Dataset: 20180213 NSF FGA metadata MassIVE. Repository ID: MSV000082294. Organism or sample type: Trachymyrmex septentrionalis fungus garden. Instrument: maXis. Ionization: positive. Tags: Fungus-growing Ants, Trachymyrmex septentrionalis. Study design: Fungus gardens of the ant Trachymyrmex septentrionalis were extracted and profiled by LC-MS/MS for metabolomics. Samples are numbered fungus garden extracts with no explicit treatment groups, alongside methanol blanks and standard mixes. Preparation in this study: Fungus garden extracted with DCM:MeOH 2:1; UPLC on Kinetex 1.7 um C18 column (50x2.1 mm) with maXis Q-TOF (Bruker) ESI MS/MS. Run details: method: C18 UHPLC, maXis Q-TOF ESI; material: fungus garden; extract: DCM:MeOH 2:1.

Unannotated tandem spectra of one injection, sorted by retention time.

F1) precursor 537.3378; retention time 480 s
m/z (Th)	norm. int.
537.343	1000
535.327	232
496.296	109
478.330	105
477.316	199
476.305	134
425.199	95
423.189	111
377.208	99
365.193	368
355.072	91
287.144	107
282.281	94
279.135	90
255.131	105
249.114	95
215.164	95
213.071	162
211.063	212
196.074	145
195.062	369
186.082	88
177.059	126
174.125	104
168.997	112
167.069	107
165.051	150
137.022	100

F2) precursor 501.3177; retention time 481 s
m/z (Th)	norm. int.
501.317	1000
462.160	22
446.095	54
332.084	23
303.197	31
303.131	40
279.105	100
275.141	50
249.081	30
247.080	49
237.050	22
235.110	44
233.071	39
229.162	67
220.086	41
219.083	100
217.153	24
207.047	28
202.135	26
193.066	24
192.140	23
191.029	24
188.120	60
187.112	26
179.073	26
159.073	28
137.092	30
136.081	27

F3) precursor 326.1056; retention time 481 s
m/z (Th)	norm. int.
324.328	86
324.259	29
310.312	20
282.200	36
269.144	34
267.201	19
260.216	13
244.258	32
243.249	250
243.206	35
242.248	1000
242.184	22
201.959	22
200.972	47
199.964	712
199.923	26
171.035	21
168.966	28
167.973	69
166.984	195
165.975	260
130.161	11
126.983	30
116.110	33
102.085	49

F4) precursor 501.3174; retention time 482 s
m/z (Th)	norm. int.
501.317	1000
460.293	30
420.262	24
304.151	22
303.137	28
289.182	28
279.099	107
276.145	23
275.147	77
247.084	79
247.050	21
243.159	33
235.118	37
233.083	45
229.156	32
220.084	42
219.084	117
216.155	23
203.139	28
193.074	32
187.108	83
167.999	24
166.994	25
163.056	27
161.097	22
151.073	25
145.065	30
109.102	40

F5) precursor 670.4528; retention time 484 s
m/z (Th)	norm. int.
670.454	1000
667.557	34
661.443	30
624.050	43
622.027	133
533.275	33
533.238	29
505.345	46
460.352	31
452.297	37
447.295	29
446.298	38
395.971	29
390.032	39
388.192	35
362.335	61
352.170	32
351.292	29
348.138	30
311.117	30
310.318	33
294.045	30
281.143	28
175.133	54
173.130	30
170.112	32
117.082	28
114.861	35

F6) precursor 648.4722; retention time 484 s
m/z (Th)	norm. int.
646.415	791
646.365	276
591.467	323
590.395	1000
569.441	239
569.413	276
568.413	508
534.289	252
533.294	596
507.316	313
473.273	280
453.335	252
411.157	276
392.228	337
375.177	249
354.224	306
344.159	249
330.231	337
324.322	246
310.309	313
291.211	501
233.175	434
195.144	377
175.116	269
160.162	249
117.090	748
115.073	532
99.076	242

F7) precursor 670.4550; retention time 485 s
m/z (Th)	norm. int.
670.452	1000
667.585	33
623.032	56
622.053	96
622.014	46
621.420	31
598.382	30
568.428	45
533.283	30
525.382	32
506.338	44
505.328	48
465.317	54
463.301	40
453.262	31
331.203	47
326.167	38
319.322	32
313.193	36
244.163	49
233.177	38
233.151	37
175.131	46
173.023	38
155.113	29
138.052	37
118.093	38
115.085	39

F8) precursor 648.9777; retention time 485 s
m/z (Th)	norm. int.
647.424	464
646.911	203
626.377	265
591.418	611
590.395	817
584.160	222
568.417	1000
533.275	291
478.276	239
474.274	471
462.139	225
452.297	245
369.318	294
367.271	245
366.185	245
363.256	255
344.170	212
295.182	268
293.181	255
291.213	304
233.259	333
233.170	971
213.073	229
175.130	814
160.132	245
157.119	373
117.089	739
115.073	369

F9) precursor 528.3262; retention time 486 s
m/z (Th)	norm. int.
500.465	45
363.078	51
362.215	52
355.212	63
342.132	62
271.141	59
252.152	58
251.145	100
247.210	47
243.171	59
233.998	49
226.126	118
215.889	47
211.062	43
209.134	54
195.077	152
193.050	45
186.084	93
185.079	1000
181.063	49
177.093	45
170.089	75
167.078	131
161.055	61
159.112	60
132.980	71
131.083	111
105.069	650

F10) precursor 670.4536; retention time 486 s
m/z (Th)	norm. int.
670.449	1000
668.346	90
667.340	80
623.030	58
622.020	173
621.417	61
563.374	46
551.351	50
533.269	71
506.322	53
502.272	51
448.283	68
447.289	73
446.364	43
445.278	49
389.242	61
362.325	43
362.276	43
352.306	68
331.201	52
310.309	62
227.119	44
215.145	58
186.118	55
178.055	42
175.127	42
133.090	55
117.087	92

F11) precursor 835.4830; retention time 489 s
m/z (Th)	norm. int.
835.478	1000
833.500	17
795.221	7
714.451	8
670.194	6
667.425	7
666.462	10
663.382	13
607.303	11
475.322	9
462.213	7
458.225	12
454.253	7
445.185	7
386.236	9
385.321	7
361.324	7
358.231	8
342.923	7
293.137	8
291.207	7
280.161	10
273.187	6
263.836	8
234.080	11
227.086	7
199.882	8
193.188	9

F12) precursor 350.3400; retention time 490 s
m/z (Th)	norm. int.
350.337	1000
294.279	129
269.262	147
268.253	152
238.220	92
233.224	226
228.258	74
226.249	83
217.149	156
185.166	92
182.182	74
178.149	83
165.162	88
163.146	221
163.105	75
149.129	77
139.134	74
137.130	77
135.120	161
128.102	105
123.114	144
121.099	80
114.114	94
114.091	116
114.077	107
99.081	113
97.098	176
95.083	90

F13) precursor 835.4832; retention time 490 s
m/z (Th)	norm. int.
835.480	1000
833.597	15
782.544	16
715.419	13
700.359	14
692.438	11
650.426	15
643.374	10
617.440	13
580.365	11
576.491	12
564.384	10
528.301	15
525.323	11
469.338	12
451.351	10
428.989	12
413.236	15
396.884	10
387.160	13
365.263	11
335.211	11
281.087	12
266.891	10
205.067	12
173.088	10
165.036	11
161.117	11

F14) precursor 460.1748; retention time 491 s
m/z (Th)	norm. int.
460.169	169
427.428	22
409.371	29
406.113	26
405.117	86
404.230	22
404.112	270
404.044	29
358.125	25
300.069	23
280.174	22
279.166	44
238.130	94
237.125	1000
222.103	43
220.110	25
209.092	40
208.087	33
206.104	23
195.074	25
190.128	65
189.126	386
189.093	23
181.065	39
145.098	22
135.079	30
120.079	28
107.079	28

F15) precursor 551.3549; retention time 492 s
m/z (Th)	norm. int.
551.347	1000
549.336	230
491.328	204
439.219	303
378.182	104
340.247	105
335.188	104
319.191	97
307.184	91
305.211	104
267.090	98
264.126	101
247.112	88
239.046	89
225.073	121
217.115	104
211.089	97
210.079	102
203.105	103
195.063	86
185.079	436
184.902	92
184.130	159
183.061	127
179.032	142
167.067	228
162.064	129
153.079	147

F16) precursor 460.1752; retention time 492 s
m/z (Th)	norm. int.
458.213	73
457.463	83
426.130	73
405.125	72
404.115	633
403.764	71
327.169	79
327.066	88
323.196	68
300.056	165
293.196	70
275.108	70
251.136	72
239.046	92
238.132	153
237.126	1000
203.185	80
199.008	107
196.086	77
191.896	100
190.129	89
189.124	793
173.131	99
173.086	105
170.099	72
159.081	170
157.048	95
147.082	88

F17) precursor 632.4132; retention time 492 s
m/z (Th)	norm. int.
632.416	1000
630.394	153
630.353	61
573.393	58
572.390	208
571.375	53
520.288	44
468.404	46
462.284	43
460.263	74
414.249	42
351.179	49
345.181	48
308.150	88
306.147	52
305.150	41
293.172	234
288.137	43
266.136	126
262.134	73
253.881	56
245.130	44
244.131	49
184.899	44
179.104	51
151.078	40
149.093	45
129.117	47

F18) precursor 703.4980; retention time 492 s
m/z (Th)	norm. int.
703.501	1000
701.486	17
700.981	19
700.491	63
699.988	16
699.951	16
671.558	16
581.361	25
580.367	27
579.364	101
563.499	20
453.230	62
390.948	19
377.071	18
327.077	59
316.730	15
313.304	21
284.819	18
276.168	15
258.079	18
239.137	28
219.104	14
211.101	15
174.103	16
146.067	14
135.120	16
123.118	15
111.044	17

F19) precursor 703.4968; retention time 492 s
m/z (Th)	norm. int.
703.493	1000
701.469	41
700.467	38
699.974	85
583.024	20
580.375	27
579.358	88
522.347	23
496.064	19
453.221	83
438.172	56
419.213	30
327.080	80
312.152	19
311.294	20
280.201	18
239.148	22
209.116	19
206.144	20
205.121	25
203.978	31
185.145	21
166.155	19
156.893	20
137.062	30
123.126	21
121.097	23
105.066	17

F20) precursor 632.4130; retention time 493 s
m/z (Th)	norm. int.
632.413	1000
630.397	114
573.390	179
572.386	512
521.293	90
465.316	66
464.312	83
460.255	148
407.345	65
367.167	67
333.121	74
328.234	86
308.144	165
306.173	70
293.172	75
290.137	107
262.159	83
262.139	117
244.120	87
235.096	108
234.120	71
218.149	65
216.138	167
216.099	68
211.094	74
193.121	69
188.147	76
175.128	65

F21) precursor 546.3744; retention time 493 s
m/z (Th)	norm. int.
546.374	1000
544.431	129
544.358	255
543.424	119
528.446	56
493.947	62
437.678	57
435.241	96
434.251	536
433.243	57
379.342	65
360.183	123
358.154	72
321.181	70
314.167	78
225.072	70
223.826	67
209.079	59
201.079	74
184.059	64
183.064	141
175.131	64
167.065	75
165.054	72
137.107	79
133.084	60
121.061	80
98.007	65

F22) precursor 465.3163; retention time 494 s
m/z (Th)	norm. int.
465.320	1000
463.299	161
463.248	47
447.297	63
405.295	43
395.135	31
381.300	40
361.322	73
354.228	75
354.190	37
353.193	125
352.183	25
351.192	54
314.155	31
238.116	48
234.137	46
225.159	57
189.094	54
167.991	42
167.115	67
141.053	112

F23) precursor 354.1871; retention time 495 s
m/z (Th)	norm. int.
354.186	1000
296.104	20
283.101	45
268.076	61
266.992	16
259.052	16
229.050	48
228.046	275
201.160	17
198.190	23
197.950	18
175.149	15
159.080	19
151.010	17
150.003	38
147.112	22
146.109	18
143.092	16
136.053	47
133.083	17
131.081	21
118.076	16
117.071	65
113.077	33
109.098	16
109.055	16
105.066	16
99.062	31

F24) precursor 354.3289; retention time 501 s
m/z (Th)	norm. int.
352.355	1000
313.288	149
282.273	283
270.271	206
269.260	172
264.220	156
254.195	190
240.222	151
228.052	151
199.968	174
199.238	188
198.182	511
185.172	198
175.112	188
172.165	303
170.150	361
156.135	168
128.096	222
125.131	182
123.013	156
119.075	214
119.048	149
117.062	176
113.077	218
112.940	238
109.098	166
100.064	164
97.104	341

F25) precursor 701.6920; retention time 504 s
m/z (Th)	norm. int.
699.453	19
560.384	14
453.218	14
366.362	18
365.356	230
364.353	1000
340.342	38
339.341	190
338.337	900
337.265	16
327.081	10
283.284	10
282.279	20
257.265	21
256.261	172
100.108	19

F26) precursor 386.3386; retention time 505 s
m/z (Th)	norm. int.
384.332	1000
381.063	542
326.348	465
310.933	225
252.229	481
238.211	217
216.078	674
203.183	868
198.179	465
178.155	481
177.161	721
175.146	635
169.165	581
168.139	635
140.106	418
119.047	573

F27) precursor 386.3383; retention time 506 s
m/z (Th)	norm. int.
386.337	1000
384.328	112
339.173	86
338.344	69
306.286	124
304.252	58
300.131	115
292.281	102
257.263	64
256.258	143
242.289	91
239.180	97
239.155	102
236.997	105
207.209	110
188.065	99
184.165	49
180.134	275
178.163	118
173.128	140
165.129	77
147.075	104
135.088	102
127.037	137
119.085	135
107.083	138
100.110	116
100.072	184

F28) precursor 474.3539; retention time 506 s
m/z (Th)	norm. int.
474.350	1000
472.424	24
472.385	23
472.321	38
471.469	27
471.373	24
471.330	27
458.430	25
363.227	62
362.230	386
355.421	24
331.134	21
310.232	29
256.177	20
251.101	20
250.099	29
248.091	25
235.103	20
218.149	24
188.101	23
187.079	46
183.074	22
179.084	27
161.134	36
149.130	31
143.083	26
135.087	33
121.013	27

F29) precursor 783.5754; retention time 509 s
m/z (Th)	norm. int.
707.438	16
442.266	17
415.267	18
414.269	233
413.263	565
413.175	22
395.431	15
395.298	48
394.298	244
393.296	1000
392.279	49
391.312	24
391.279	95
364.349	19
360.143	16
352.366	22
305.091	13
303.147	16
301.138	89
282.166	16
279.159	17
270.202	15
240.071	19
221.172	16
199.966	14
189.016	35
184.070	81
183.060	17

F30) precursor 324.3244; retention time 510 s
m/z (Th)	norm. int.
324.325	1000
297.237	33
284.041	61
264.160	37
234.225	51
178.074	76
167.994	149
156.140	31
97.100	29
